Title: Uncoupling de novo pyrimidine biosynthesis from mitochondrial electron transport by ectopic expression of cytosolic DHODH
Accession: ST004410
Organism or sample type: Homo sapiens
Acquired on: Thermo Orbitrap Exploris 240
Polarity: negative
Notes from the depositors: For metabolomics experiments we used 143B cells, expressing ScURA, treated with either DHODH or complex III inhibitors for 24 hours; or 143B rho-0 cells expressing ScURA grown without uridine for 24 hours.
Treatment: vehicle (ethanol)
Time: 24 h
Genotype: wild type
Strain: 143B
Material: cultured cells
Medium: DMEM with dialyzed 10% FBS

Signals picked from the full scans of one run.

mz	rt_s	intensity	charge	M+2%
838.339	411	1.1e5	-	-
245.114	411	9.1e4	-	-
676.333	411	8.8e4	-	-
162.041	411	7.8e4	-	-
834.677	411	7.1e4	-	-
553.325	411	7.1e4	-	-
306.076	411	5.9e4	-	-
819.672	411	5.5e4	-	-
87.009	412	8.1e5	-	-
226.864	412	1.5e5	-	-
498.324	412	1.2e5	-	-
134.865	412	7.3e4	-	-
420.108	412	6.4e4	-	-
239.129	412	5.2e4	-	-
587.328	412	4.7e4	-	-
169.051	412	4.6e4	-	-
68.996	413	1.6e6	-	-
173.045	413	1.4e5	-	-
643.660	413	7.9e4	-	-
622.998	413	7.8e4	-	-
90.028	413	7.2e4	-	-
224.983	413	5.8e4	-	-
228.205	413	5.2e4	-	-
199.000	413	5.2e4	-	-
202.072	413	4.6e4	-	-
311.296	413	3.2e4	-	-
117.019	414	1.9e6	-	-
164.039	414	3.3e5	-	-
233.078	414	1.7e5	-	-
273.120	414	1.4e5	-	-
114.056	414	5.7e4	-	-
128.035	415	1.0e6	-	-
88.004	415	8.2e5	-	-
731.334	415	7.4e4	-	-
174.986	415	7.0e4	-	-
624.994	415	6.4e4	3	-
137.024	415	5.8e4	-	-
91.967	415	5.0e4	-	-
281.161	415	4.1e4	-	-
119.035	416	1.3e5	-	-
808.118	416	1.1e5	-	-
488.492	416	1.0e5	-	-
299.259	416	6.2e4	-	-
63.808	416	6.1e4	-	-
659.331	417	1.2e5	-	-
781.674	417	8.7e4	-	-
544.490	417	6.5e4	-	-
173.118	417	6.0e4	-	-
553.990	417	5.6e4	-	-
306.192	417	4.9e4	-	-
144.870	417	4.5e4	-	-
245.043	418	1.8e6	1	-
74.940	418	5.1e5	-	-
129.019	418	2.0e5	-	-
383.114	418	8.6e4	-	-
327.486	418	7.4e4	-	-
130.889	418	4.8e4	-	-
162.982	419	1.7e6	-	-
118.993	419	7.4e5	-	-
164.840	419	3.7e5	-	-
275.054	419	2.7e5	-	-
640.998	419	1.4e5	-	-
144.992	419	9.3e4	-	-
822.336	419	7.8e4	-	-
358.979	419	5.8e4	-	-
213.113	419	5.4e4	-	-
127.040	419	5.3e4	-	-
63.809	419	5.1e4	-	-
242.080	420	1.9e6	-	-
305.045	420	1.3e5	-	-
800.674	420	1.0e5	-	-
697.995	420	6.6e4	-	-
589.992	420	5.4e4	-	-
232.094	420	4.7e4	-	-
112.999	420	4.1e5	-	-
551.328	420	1.1e5	-	-
273.101	420	4.7e4	-	-
126.020	420	4.1e4	-	-
692.670	421	1.2e5	-	-
606.328	421	1.1e5	-	-
277.051	421	9.6e4	-	-
624.661	421	5.4e4	-	-
111.009	421	5.2e4	-	-
320.092	421	4.9e4	-	-
89.024	422	1.2e6	-	-
88.004	422	9.8e5	-	-
197.808	422	9.6e5	-	-
134.895	422	7.8e5	-	-
162.839	422	6.4e5	-	-
195.811	422	5.5e5	-	-
199.805	422	4.2e5	-	-
113.989	422	2.6e5	-	-
354.985	422	1.7e5	-	-
294.210	422	1.4e5	-	-
460.992	422	1.3e5	-	-
96.971	423	6.1e5	-	-
164.840	423	2.8e5	-	-
96.973	423	1.8e5	-	-
191.067	423	1.8e5	-	-
347.102	423	1.4e5	-	-
766.669	423	1.2e5	-	-
125.946	423	1.2e5	-	-
730.669	423	1.0e5	-	-
543.492	423	8.4e4	-	-
427.653	423	8.2e4	-	-
335.217	423	8.2e4	-	-
192.051	423	7.6e4	-	-
348.086	423	6.3e4	-	-
185.155	423	4.8e4	-	-
118.993	424	8.7e5	-	-
61.997	424	8.1e5	-	-
74.940	424	7.4e5	-	-
731.999	424	1.2e5	-	-
61.000	424	7.1e4	-	-
568.995	424	6.3e4	-	-
465.984	424	5.9e4	-	-
185.046	424	5.9e4	-	-
68.996	425	1.8e6	-	-
403.555	425	1.6e5	2	-
783.672	425	1.4e5	-	-
382.486	425	9.2e4	-	-
821.004	425	9.1e4	-	-
842.000	425	7.7e4	-	-
804.667	425	7.3e4	-	-
142.051	425	5.6e4	-	-
517.989	426	1.9e5	1	-
801.339	426	1.5e5	-	-
765.338	426	1.3e5	-	-
840.669	426	1.1e5	-	-
678.330	426	9.3e4	-	-
569.994	426	8.0e4	-	-
513.995	426	8.0e4	-	-
255.224	426	7.8e4	-	-
384.482	426	7.1e4	-	-
309.202	426	6.3e4	-	-
156.030	426	5.7e4	-	-
118.015	426	4.1e4	-	-
96.968	427	2.0e5	-	-
462.989	427	1.9e5	-	-
838.672	427	1.8e5	3	-
641.663	427	1.4e5	-	-
756.504	427	1.4e5	1	55
586.663	427	1.2e5	-	-
766.004	427	1.2e5	-	-
555.321	427	5.8e4	-	-
346.072	427	5.1e4	-	-
803.002	427	4.8e4	-	-
227.165	427	4.4e4	-	-
197.808	428	6.8e5	-	-
160.842	428	4.5e5	-	-
162.839	428	4.4e5	-	-
328.484	428	1.9e5	-	-
516.657	428	1.5e5	3	-
344.075	428	1.4e5	-	-
768.001	428	1.0e5	-	-
436.487	428	8.1e4	-	-
604.997	428	8.0e4	-	-
675.002	428	7.9e4	-	-
607.659	428	7.5e4	-	-
159.030	428	7.5e4	-	-
435.488	428	7.1e4	-	-
834.011	428	6.3e4	-	-
836.507	428	5.7e4	-	-
62.985	428	5.3e4	-	-
88.004	429	1.0e6	-	-
329.483	429	2.6e5	-	-
783.005	429	2.4e5	-	-
290.088	429	2.0e5	-	-
694.001	429	2.0e5	-	-
837.007	429	1.8e5	-	-
800.674	429	1.4e5	-	-
804.003	429	1.4e5	-	-
326.065	429	1.4e5	-	-
490.489	429	1.3e5	-	-
488.492	429	1.3e5	-	-
131.046	429	1.1e5	-	-
658.000	429	9.0e4	-	-
202.072	429	8.4e4	-	-
626.991	429	7.5e4	-	-
639.666	429	7.0e4	-	-
96.009	429	6.2e4	-	-
785.336	429	4.5e4	-	-
118.993	430	9.8e5	-	-
409.986	430	1.9e5	-	-
187.061	430	1.8e5	-	-
622.997	430	1.7e5	-	-
515.992	430	1.7e5	-	-
489.490	430	1.5e5	-	-
606.993	430	1.3e5	-	-
327.486	430	1.2e5	-	-
785.668	430	1.1e5	-	-
408.987	430	9.8e4	-	-
331.480	430	9.8e4	-	-
164.012	430	9.7e4	-	-
835.010	430	9.6e4	3	-
729.337	430	7.9e4	-	-
247.061	430	4.0e4	-	-
74.940	431	1.0e6	-	-
145.051	431	4.2e5	-	-
498.990	431	1.6e5	-	-
